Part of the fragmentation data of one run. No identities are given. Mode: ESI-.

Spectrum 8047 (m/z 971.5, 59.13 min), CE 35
355.3 3 / 469.3 3 / 501.4 4 / 527.2 6 / 583.5 2 / 629.6 8 / 645.4 3 / 675.7 2 / 729.6 9 / 745.7 2 / 747.5 5 / 754.5 4 / 809.5 100 / 825.6 2 / 837.6 3 / 846.8 6 / 851.5 53 / 857.6 6 / 883.3 3 / 890.7 4 / 900.5 4 / 909.5 5 / 923.2 2 / 931.7 7 / 949.4 7 / 951.6 2 / 953.0 3 / 953.7 2

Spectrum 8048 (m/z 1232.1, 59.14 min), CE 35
587.6 6 / 719.5 8 / 749.5 5 / 791.4 3 / 863.5 5 / 871.6 10 / 881.6 5 / 907.6 6 / 923.5 4 / 925.4 8 / 967.5 21 / 989.6 5 / 1007.6 3 / 1009.5 11 / 1025.6 27 / 1026.7 3 / 1043.5 19 / 1051.5 20 / 1052.5 3 / 1061.6 6 / 1069.6 3 / 1085.5 6 / 1129.6 3 / 1147.7 5 / 1171.6 28 / 1172.6 8 / 1189.6 100 / 1190.6 12

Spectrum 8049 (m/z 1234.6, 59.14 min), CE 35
873.3 6 / 909.4 5 / 927.6 5 / 951.4 4 / 967.4 6 / 968.7 7 / 969.5 22 / 970.5 8 / 991.8 4 / 1009.6 7 / 1011.6 6 / 1026.5 7 / 1027.5 23 / 1028.6 4 / 1045.0 11 / 1045.6 16 / 1046.6 7 / 1052.5 4 / 1053.6 11 / 1063.8 4 / 1071.7 6 / 1087.5 7 / 1172.9 5 / 1173.6 33 / 1174.6 7 / 1190.7 12 / 1191.6 100 / 1192.5 37

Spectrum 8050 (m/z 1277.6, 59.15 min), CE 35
535.2 4 / 647.4 7 / 851.1 4 / 971.0 2 / 971.6 100 / 989.8 8 / 1004.2 6 / 1009.4 6 / 1013.8 9 / 1029.5 6 / 1046.5 5 / 1056.5 3 / 1067.9 13 / 1075.2 2 / 1097.8 2 / 1157.8 7 / 1175.4 8 / 1199.0 3 / 1201.8 13 / 1203.6 22 / 1227.9 6 / 1229.0 5 / 1229.8 26 / 1231.8 10 / 1235.4 14 / 1243.7 4 / 1256.3 42 / 1259.0 25

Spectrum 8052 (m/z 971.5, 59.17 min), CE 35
447.7 2 / 487.6 3 / 539.5 6 / 553.3 1 / 617.5 2 / 627.4 1 / 645.7 2 / 707.3 3 / 709.4 3 / 765.7 2 / 786.3 2 / 791.5 5 / 809.6 100 / 811.5 5 / 841.4 4 / 851.6 28 / 855.6 4 / 872.6 1 / 891.4 3 / 898.7 2 / 909.4 5 / 911.0 9 / 911.8 12 / 927.3 4 / 928.6 2 / 941.5 9 / 953.5 13 / 954.7 2

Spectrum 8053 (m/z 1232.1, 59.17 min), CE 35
719.5 4 / 749.5 3 / 767.5 3 / 827.4 4 / 863.2 9 / 871.5 5 / 881.3 11 / 889.6 3 / 899.6 3 / 907.1 4 / 923.4 9 / 925.7 5 / 949.5 4 / 967.5 27 / 1007.6 4 / 1009.3 13 / 1025.5 26 / 1026.6 4 / 1043.5 24 / 1051.5 18 / 1061.6 8 / 1085.4 6 / 1129.5 4 / 1147.8 3 / 1171.5 40 / 1172.6 8 / 1189.5 100 / 1190.6 23

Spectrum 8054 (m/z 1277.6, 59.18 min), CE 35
689.5 13 / 793.3 7 / 871.5 17 / 882.1 10 / 971.7 43 / 1011.0 14 / 1013.5 48 / 1045.7 8 / 1046.4 27 / 1088.3 10 / 1097.1 31 / 1129.4 37 / 1133.8 6 / 1201.7 26 / 1202.9 10 / 1205.7 8 / 1213.7 20 / 1217.6 6 / 1219.0 16 / 1223.8 23 / 1229.0 23 / 1231.3 8 / 1232.4 21 / 1233.2 19 / 1234.6 100 / 1241.5 30 / 1259.1 63 / 1261.9 7

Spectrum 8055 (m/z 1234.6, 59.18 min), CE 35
751.7 3 / 864.4 3 / 865.6 3 / 872.7 3 / 879.4 5 / 882.3 3 / 883.5 7 / 926.6 5 / 968.6 8 / 969.5 15 / 970.6 6 / 1009.2 4 / 1010.6 3 / 1011.6 6 / 1026.6 5 / 1027.5 25 / 1028.6 4 / 1044.5 9 / 1045.6 27 / 1046.5 7 / 1053.5 4 / 1063.6 4 / 1087.4 4 / 1149.5 3 / 1173.5 28 / 1174.6 13 / 1191.5 100 / 1192.5 27

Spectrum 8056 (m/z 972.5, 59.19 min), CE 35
359.3 8 / 451.3 10 / 471.5 8 / 487.7 7 / 527.6 6 / 645.6 18 / 648.6 18 / 788.5 7 / 791.6 14 / 792.3 8 / 809.5 87 / 810.6 100 / 821.6 8 / 851.5 37 / 852.6 14 / 909.4 24 / 910.5 20 / 911.3 9 / 917.6 8 / 918.4 7 / 928.7 8 / 931.8 6 / 942.6 11 / 949.7 40 / 950.7 24 / 951.4 9 / 954.3 68 / 955.2 6

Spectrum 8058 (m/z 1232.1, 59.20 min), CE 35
587.4 3 / 719.5 4 / 749.5 5 / 817.5 3 / 863.5 8 / 871.5 5 / 881.5 8 / 907.6 4 / 923.6 7 / 925.5 7 / 949.3 4 / 967.4 25 / 989.8 4 / 1007.6 4 / 1009.2 7 / 1025.5 22 / 1026.5 5 / 1043.5 37 / 1044.6 4 / 1051.5 15 / 1061.4 3 / 1085.4 3 / 1129.7 3 / 1147.7 3 / 1171.5 33 / 1172.6 5 / 1189.6 100 / 1190.7 20

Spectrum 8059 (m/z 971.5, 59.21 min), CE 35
308.9 3 / 412.3 4 / 463.9 5 / 483.4 4 / 488.4 3 / 539.7 4 / 574.0 6 / 645.4 14 / 665.9 4 / 792.5 11 / 809.4 82 / 810.5 100 / 827.3 9 / 833.6 4 / 851.6 11 / 852.5 6 / 853.1 3 / 906.6 6 / 909.5 10 / 910.8 5 / 912.5 4 / 913.4 8 / 927.2 6 / 936.1 4 / 942.6 7 / 953.0 4 / 954.1 18 / 954.8 10

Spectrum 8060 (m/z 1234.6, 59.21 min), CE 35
865.5 5 / 873.4 3 / 879.5 4 / 882.6 4 / 883.4 6 / 925.6 5 / 927.5 8 / 967.7 4 / 968.4 11 / 969.5 19 / 970.5 4 / 1009.6 5 / 1010.5 4 / 1011.5 5 / 1026.8 8 / 1027.5 25 / 1028.6 7 / 1044.9 7 / 1045.6 19 / 1046.5 6 / 1053.5 9 / 1063.6 5 / 1087.5 6 / 1173.5 36 / 1174.7 11 / 1190.9 13 / 1191.6 100 / 1192.6 30

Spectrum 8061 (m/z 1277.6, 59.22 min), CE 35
926.3 22 / 971.4 25 / 972.4 99 / 1014.8 39 / 1019.1 20 / 1047.2 23 / 1134.8 53 / 1150.8 16 / 1176.0 16 / 1176.7 23 / 1208.0 8 / 1215.1 100 / 1219.7 12 / 1234.2 10 / 1242.3 42 / 1247.1 17 / 1247.9 33 / 1257.1 83 / 1259.4 19 / 1261.0 18

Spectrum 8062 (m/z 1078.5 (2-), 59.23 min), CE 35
320.0 9 / 660.3 5 / 841.1 6 / 863.9 3 / 923.6 2 / 925.6 49 / 926.5 6 / 930.8 2 / 964.0 3 / 993.2 6 / 994.5 7 / 1019.7 11 / 1033.9 14 / 1035.1 12 / 1060.7 16 / 1061.7 12 / 1062.5 2 / 1069.6 16 / 1231.6 100 / 1721.4 5 / 1764.8 2 / 1775.1 2 / 1839.9 3 / 1896.4 3 / 1947.1 6 / 1969.6 6 / 1976.9 2 / 1997.1 3

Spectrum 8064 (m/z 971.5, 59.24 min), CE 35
517.3 2 / 555.7 7 / 618.4 2 / 645.6 13 / 646.5 7 / 708.4 2 / 729.9 3 / 763.6 2 / 764.6 7 / 788.6 3 / 791.4 8 / 809.5 68 / 810.5 100 / 811.3 2 / 851.3 3 / 852.6 3 / 860.7 3 / 909.5 33 / 910.6 44 / 913.4 10 / 927.6 2 / 928.4 6 / 940.2 3 / 941.5 3 / 942.6 4 / 952.9 2 / 954.0 15 / 954.8 13

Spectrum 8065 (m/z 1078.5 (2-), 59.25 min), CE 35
659.6 34 / 661.2 5 / 695.3 14 / 700.8 7 / 772.5 15 / 834.3 16 / 925.7 100 / 926.7 46 / 963.5 6 / 979.8 24 / 994.6 16 / 998.7 10 / 1001.5 16 / 1019.4 9 / 1034.9 12 / 1060.8 31 / 1061.5 19 / 1099.3 4 / 1231.2 11 / 1231.8 67 / 1896.2 18 / 1988.7 22

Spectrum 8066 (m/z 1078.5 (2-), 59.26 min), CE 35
569.3 100 / 609.3 81 / 898.6 18 / 1049.7 33 / 1060.3 29 / 1061.8 11 / 1364.7 98 / 1528.9 58 / 1682.1 14 / 1849.0 12 / 1968.1 38 / 1976.0 93 / 1976.6 8 / 1980.1 8 / 1983.4 16 / 1999.9 7

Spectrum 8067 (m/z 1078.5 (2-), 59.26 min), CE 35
685.3 6 / 700.5 8 / 865.5 10 / 896.5 1 / 925.6 66 / 926.6 70 / 937.1 9 / 985.4 8 / 1012.8 3 / 1019.7 4 / 1028.8 5 / 1061.4 43 / 1129.4 12 / 1231.5 88 / 1232.6 100 / 1789.5 1 / 1816.7 2 / 1853.8 2 / 1897.7 14 / 1941.5 12 / 1960.1 4 / 1965.0 13 / 1977.9 11 / 1989.7 3

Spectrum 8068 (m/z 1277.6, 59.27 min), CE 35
533.3 16 / 667.6 8 / 839.8 13 / 910.2 21 / 925.5 19 / 926.2 41 / 927.6 14 / 949.7 9 / 971.5 22 / 972.4 100 / 1013.7 38 / 1014.8 42 / 1042.6 37 / 1071.7 9 / 1088.8 17 / 1118.7 17 / 1133.6 96 / 1134.5 73 / 1181.4 9 / 1188.2 11 / 1217.8 75 / 1219.0 10 / 1230.1 46 / 1239.6 7 / 1258.7 31 / 1260.7 39

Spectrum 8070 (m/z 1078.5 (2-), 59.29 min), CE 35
814.1 2 / 895.3 2 / 907.3 2 / 925.6 58 / 927.7 2 / 964.7 5 / 994.0 2 / 1012.1 2 / 1034.7 2 / 1060.6 8 / 1061.7 7 / 1231.5 100 / 1854.0 2 / 1876.1 3 / 1883.6 3 / 1898.1 2 / 1905.0 1 / 1960.4 11 / 1991.0 1 / 1996.7 2

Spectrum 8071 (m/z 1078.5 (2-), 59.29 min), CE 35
926.2 15 / 958.7 28 / 993.9 10 / 1016.1 32 / 1041.5 22 / 1047.3 38 / 1050.7 19 / 1925.3 9 / 1957.0 12 / 1965.9 13 / 1976.3 100 / 1977.4 8 / 1981.8 19

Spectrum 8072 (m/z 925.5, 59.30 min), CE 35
405.3 2 / 435.3 3 / 439.4 4 / 451.4 17 / 453.3 2 / 469.3 4 / 471.4 38 / 491.4 2 / 511.6 2 / 513.4 6 / 514.3 2 / 521.6 4 / 539.6 44 / 567.5 6 / 585.5 12 / 611.4 12 / 629.5 82 / 643.6 3 / 647.5 6 / 717.4 34 / 735.5 6 / 761.7 4 / 779.6 8 / 863.5 33 / 866.1 2 / 878.6 2 / 907.5 100 / 908.1 2

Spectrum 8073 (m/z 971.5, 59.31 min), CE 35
481.3 5 / 485.5 5 / 541.3 13 / 556.5 18 / 557.5 12 / 601.4 15 / 602.4 18 / 603.5 5 / 645.6 23 / 646.6 24 / 647.5 20 / 707.6 5 / 764.6 16 / 765.8 7 / 809.3 11 / 810.5 82 / 811.5 61 / 827.5 5 / 853.3 17 / 893.6 5 / 909.4 10 / 910.6 100 / 911.7 51 / 928.7 14 / 929.5 21 / 943.4 11 / 954.9 49 / 955.7 23

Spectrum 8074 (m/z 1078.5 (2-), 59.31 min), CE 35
403.5 7 / 765.3 10 / 804.4 2 / 805.2 3 / 913.9 7 / 925.4 77 / 926.5 45 / 935.5 17 / 997.7 19 / 1028.2 14 / 1043.6 12 / 1061.3 35 / 1064.5 4 / 1190.0 7 / 1231.8 96 / 1232.6 100 / 1881.1 1 / 1909.8 3 / 1933.0 3 / 1949.5 5 / 1951.1 3 / 1980.0 16 / 1997.1 5

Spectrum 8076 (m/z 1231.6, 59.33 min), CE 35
587.4 3 / 719.6 6 / 763.5 2 / 767.5 3 / 827.7 2 / 863.4 4 / 871.5 3 / 877.5 3 / 881.4 7 / 889.5 2 / 899.6 5 / 907.5 6 / 923.5 5 / 925.4 9 / 967.4 23 / 1007.6 3 / 1009.5 12 / 1025.6 20 / 1043.5 22 / 1051.5 11 / 1061.6 5 / 1067.4 3 / 1085.5 3 / 1103.5 3 / 1129.5 2 / 1147.6 3 / 1171.5 41 / 1189.5 100

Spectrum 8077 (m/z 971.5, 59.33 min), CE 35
473.6 6 / 488.6 4 / 501.2 6 / 556.0 22 / 557.1 7 / 574.3 5 / 602.3 5 / 603.7 8 / 618.5 6 / 621.5 5 / 631.5 5 / 646.6 9 / 647.6 9 / 765.7 7 / 783.0 10 / 809.5 12 / 810.5 58 / 811.4 41 / 893.8 5 / 909.9 12 / 910.6 74 / 911.7 100 / 913.4 6 / 914.4 9 / 929.5 29 / 950.1 6 / 952.3 6 / 955.2 37

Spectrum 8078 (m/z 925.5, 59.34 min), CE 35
391.1 2 / 435.2 1 / 439.4 5 / 451.6 15 / 453.8 1 / 469.2 4 / 471.5 39 / 485.8 1 / 491.5 2 / 511.4 11 / 539.5 37 / 541.7 3 / 567.4 8 / 585.5 9 / 611.4 9 / 629.5 95 / 647.5 8 / 699.4 3 / 717.5 33 / 732.4 3 / 735.5 7 / 761.6 5 / 762.5 2 / 779.5 22 / 863.5 29 / 865.5 3 / 881.6 2 / 907.5 100

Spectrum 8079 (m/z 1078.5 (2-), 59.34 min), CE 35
785.4 36 / 938.1 31 / 943.6 46 / 994.3 19 / 1006.5 40 / 1010.1 48 / 1048.4 19 / 1249.6 34 / 1353.7 100 / 1716.3 6 / 1742.4 8 / 1925.1 22 / 1955.1 4 / 1978.7 23 / 1988.3 6 / 1993.5 16 / 1997.7 12

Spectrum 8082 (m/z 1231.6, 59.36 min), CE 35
587.5 3 / 719.5 3 / 749.6 4 / 763.6 2 / 767.6 2 / 809.4 2 / 817.5 2 / 863.6 6 / 871.6 6 / 881.6 7 / 899.6 4 / 907.3 4 / 923.6 5 / 925.6 6 / 949.4 5 / 967.5 24 / 1007.6 4 / 1009.5 6 / 1025.6 24 / 1043.5 25 / 1051.6 9 / 1061.5 4 / 1085.5 5 / 1103.5 2 / 1129.7 5 / 1147.7 2 / 1171.6 31 / 1189.6 100

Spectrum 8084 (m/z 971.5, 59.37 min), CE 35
442.6 8 / 487.5 6 / 488.5 6 / 528.5 5 / 556.3 17 / 557.6 5 / 601.5 7 / 618.6 8 / 645.8 8 / 646.7 24 / 647.4 11 / 764.5 6 / 765.6 4 / 782.6 5 / 793.3 7 / 809.5 9 / 810.6 39 / 811.6 33 / 826.5 7 / 827.5 4 / 862.5 4 / 910.5 87 / 911.5 100 / 914.6 6 / 928.8 18 / 954.0 5 / 954.6 15 / 955.4 29

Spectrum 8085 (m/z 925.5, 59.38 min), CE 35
365.3 2 / 395.2 5 / 435.3 2 / 439.5 4 / 451.4 18 / 453.2 2 / 469.4 5 / 471.5 49 / 483.6 2 / 511.4 3 / 513.5 4 / 521.6 2 / 539.4 25 / 541.5 2 / 567.6 4 / 585.3 5 / 610.9 6 / 611.5 9 / 629.5 100 / 647.7 3 / 717.5 30 / 735.6 9 / 744.0 2 / 761.4 7 / 779.5 18 / 793.7 3 / 863.5 38 / 907.6 99

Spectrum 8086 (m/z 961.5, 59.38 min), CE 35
815.4 1 / 871.4 2 / 901.5 2 / 925.0 12 / 925.6 100 / 938.8 2 / 943.1 2

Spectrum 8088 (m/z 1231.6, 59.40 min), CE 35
587.4 3 / 605.5 2 / 719.5 5 / 749.5 3 / 763.4 2 / 863.3 6 / 871.5 3 / 877.4 4 / 881.6 6 / 889.6 2 / 907.6 5 / 923.6 7 / 925.2 4 / 967.5 27 / 989.7 2 / 991.6 2 / 1007.7 2 / 1009.4 9 / 1025.6 27 / 1043.5 28 / 1051.6 11 / 1061.6 8 / 1067.6 2 / 1069.6 2 / 1085.6 3 / 1129.6 3 / 1171.6 31 / 1189.5 100

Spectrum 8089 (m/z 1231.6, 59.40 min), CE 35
719.5 4 / 749.5 5 / 863.5 9 / 871.5 6 / 881.5 8 / 882.6 4 / 907.7 4 / 923.5 5 / 925.4 8 / 926.7 4 / 949.6 5 / 967.4 22 / 968.6 10 / 1007.5 4 / 1009.5 8 / 1025.4 24 / 1026.6 13 / 1043.5 28 / 1044.6 12 / 1051.6 12 / 1052.7 3 / 1061.5 5 / 1062.6 7 / 1085.5 7 / 1171.6 34 / 1172.7 26 / 1189.5 100 / 1190.5 56

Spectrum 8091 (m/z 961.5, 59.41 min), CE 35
752.9 1 / 881.7 3 / 916.6 1 / 925.5 100 / 943.2 4

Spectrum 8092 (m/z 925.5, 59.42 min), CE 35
396.4 4 / 435.3 5 / 439.6 3 / 451.4 9 / 452.5 8 / 469.5 3 / 470.5 4 / 471.5 41 / 472.5 22 / 513.6 3 / 539.5 31 / 540.5 9 / 585.3 5 / 586.4 7 / 611.5 11 / 612.4 7 / 629.4 67 / 630.5 44 / 717.5 22 / 718.5 24 / 735.8 4 / 779.5 15 / 780.4 14 / 863.4 17 / 864.5 32 / 866.2 5 / 907.4 62 / 908.5 100

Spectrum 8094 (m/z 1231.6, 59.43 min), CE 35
749.5 4 / 763.3 4 / 863.5 6 / 881.6 14 / 899.7 4 / 907.3 4 / 923.5 8 / 925.5 6 / 967.5 33 / 968.4 9 / 989.6 5 / 1007.6 4 / 1009.0 6 / 1009.6 7 / 1010.5 4 / 1025.6 18 / 1026.6 15 / 1043.5 24 / 1044.6 13 / 1051.5 17 / 1052.4 9 / 1061.5 5 / 1085.6 7 / 1086.6 4 / 1171.5 47 / 1172.6 23 / 1189.6 100 / 1190.5 68

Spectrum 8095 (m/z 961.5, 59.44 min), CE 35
898.1 1 / 925.6 100

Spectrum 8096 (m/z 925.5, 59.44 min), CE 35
395.2 5 / 435.3 4 / 439.4 4 / 451.4 19 / 452.4 5 / 471.5 43 / 472.5 16 / 522.7 3 / 539.6 31 / 540.6 20 / 567.5 10 / 568.5 4 / 585.4 10 / 586.3 5 / 611.4 21 / 612.5 5 / 629.5 81 / 630.4 57 / 717.4 29 / 718.5 17 / 735.2 5 / 736.4 6 / 779.7 9 / 780.7 9 / 863.6 31 / 864.5 36 / 907.5 100 / 908.5 82

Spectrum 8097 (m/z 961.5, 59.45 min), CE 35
457.9 1 / 559.4 1 / 589.5 1 / 881.8 1 / 882.6 2 / 925.7 52 / 926.5 100 / 946.6 1

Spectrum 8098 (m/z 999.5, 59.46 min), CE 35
480.5 20 / 601.6 54 / 643.3 9 / 735.4 8 / 765.5 38 / 844.7 52 / 867.1 8 / 895.5 9 / 925.7 100 / 937.6 16 / 939.7 34 / 953.3 21 / 954.9 12 / 955.6 49 / 976.8 43

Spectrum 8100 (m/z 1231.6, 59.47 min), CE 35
719.5 4 / 863.5 6 / 871.6 6 / 881.5 4 / 882.4 3 / 907.5 6 / 908.5 3 / 923.5 7 / 925.5 3 / 949.3 4 / 967.5 27 / 968.6 12 / 1008.5 3 / 1009.6 6 / 1010.6 4 / 1025.6 20 / 1026.6 10 / 1043.5 21 / 1044.5 13 / 1051.5 14 / 1052.5 6 / 1061.5 6 / 1085.4 6 / 1147.7 3 / 1171.6 32 / 1172.6 16 / 1189.6 100 / 1190.6 52

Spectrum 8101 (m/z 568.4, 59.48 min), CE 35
505.5 1 / 508.4 100 / 532.2 2

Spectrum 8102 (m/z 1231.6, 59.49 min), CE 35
587.5 4 / 864.5 8 / 882.7 5 / 900.6 4 / 924.6 4 / 925.5 6 / 926.5 5 / 927.6 5 / 967.4 5 / 968.5 27 / 1008.6 6 / 1010.6 15 / 1025.8 5 / 1026.6 23 / 1027.5 7 / 1043.6 4 / 1044.6 18 / 1045.6 7 / 1052.5 13 / 1053.5 4 / 1062.4 9 / 1070.6 4 / 1086.1 5 / 1172.0 6 / 1172.6 34 / 1173.6 13 / 1190.5 100 / 1191.6 33

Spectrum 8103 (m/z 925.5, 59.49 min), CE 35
395.4 7 / 435.2 9 / 440.4 4 / 451.4 27 / 452.4 6 / 470.5 9 / 471.4 43 / 472.5 34 / 539.5 48 / 540.5 14 / 567.3 5 / 585.5 4 / 586.5 7 / 611.5 18 / 612.4 6 / 629.4 85 / 630.4 86 / 717.3 21 / 718.5 20 / 735.5 7 / 762.6 8 / 779.4 16 / 780.4 16 / 863.5 46 / 864.5 33 / 872.3 4 / 907.5 93 / 908.6 100

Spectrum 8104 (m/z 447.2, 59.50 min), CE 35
171.1 1 / 183.1 7 / 211.1 1 / 223.2 2 / 233.3 1 / 251.2 7 / 263.1 4 / 273.2 2 / 289.3 2 / 291.3 57 / 293.3 4 / 307.3 1 / 309.2 5 / 321.2 8 / 327.4 2 / 337.2 17 / 355.2 5 / 359.3 2 / 361.2 3 / 365.4 4 / 373.3 6 / 381.3 13 / 401.3 3 / 411.2 1 / 412.3 2 / 429.3 100

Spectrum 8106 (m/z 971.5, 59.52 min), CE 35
441.5 1 / 459.4 3 / 469.5 3 / 483.2 2 / 485.5 1 / 487.5 4 / 527.4 3 / 555.6 12 / 569.5 1 / 573.5 5 / 583.5 1 / 601.4 10 / 617.6 3 / 627.4 3 / 645.4 34 / 763.6 9 / 781.7 2 / 809.5 5 / 825.6 5 / 909.5 100 / 927.5 10 / 953.5 23

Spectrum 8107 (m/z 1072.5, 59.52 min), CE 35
579.2 14 / 619.1 4 / 706.1 9 / 792.6 19 / 864.9 28 / 898.8 10 / 906.9 13 / 908.4 7 / 917.5 19 / 927.4 44 / 928.6 86 / 955.8 14 / 969.6 6 / 970.7 39 / 990.5 19 / 1006.0 43 / 1009.5 76 / 1011.2 9 / 1013.8 100 / 1026.4 10 / 1032.0 48 / 1054.4 16

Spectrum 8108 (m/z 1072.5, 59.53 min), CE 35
457.6 16 / 515.2 5 / 537.7 7 / 607.6 14 / 659.2 19 / 713.2 4 / 744.3 6 / 760.8 17 / 858.9 10 / 907.4 11 / 914.8 11 / 927.4 13 / 942.6 100 / 946.5 8 / 957.5 52 / 971.3 7 / 997.4 26 / 1001.7 7 / 1027.2 18 / 1028.8 12 / 1037.2 21 / 1043.4 13 / 1050.0 5 / 1053.6 19 / 1054.8 22 / 1055.7 57 / 1057.6 44

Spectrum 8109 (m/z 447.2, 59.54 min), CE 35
171.1 2 / 183.1 5 / 223.2 3 / 233.2 2 / 251.2 6 / 263.2 4 / 291.2 51 / 309.3 8 / 321.2 6 / 327.2 1 / 337.3 12 / 351.4 1 / 355.4 6 / 359.4 2 / 361.2 2 / 365.4 3 / 373.3 6 / 381.3 13 / 401.2 4 / 410.9 1 / 412.2 1 / 429.3 100

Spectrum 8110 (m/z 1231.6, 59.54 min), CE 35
750.6 13 / 864.6 8 / 882.6 9 / 908.5 11 / 924.3 11 / 926.5 11 / 950.5 7 / 968.5 37 / 969.4 7 / 990.7 9 / 1010.6 11 / 1011.6 9 / 1026.5 41 / 1027.4 7 / 1043.6 7 / 1044.6 33 / 1045.6 14 / 1052.6 23 / 1053.5 11 / 1062.5 9 / 1063.4 5 / 1070.4 13 / 1086.5 6 / 1172.5 30 / 1173.5 18 / 1190.0 28 / 1190.6 100 / 1191.5 63

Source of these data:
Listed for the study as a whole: food metagenome, blank sample
Mass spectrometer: LTQ-FT (Thermo Fisher Scientific)
This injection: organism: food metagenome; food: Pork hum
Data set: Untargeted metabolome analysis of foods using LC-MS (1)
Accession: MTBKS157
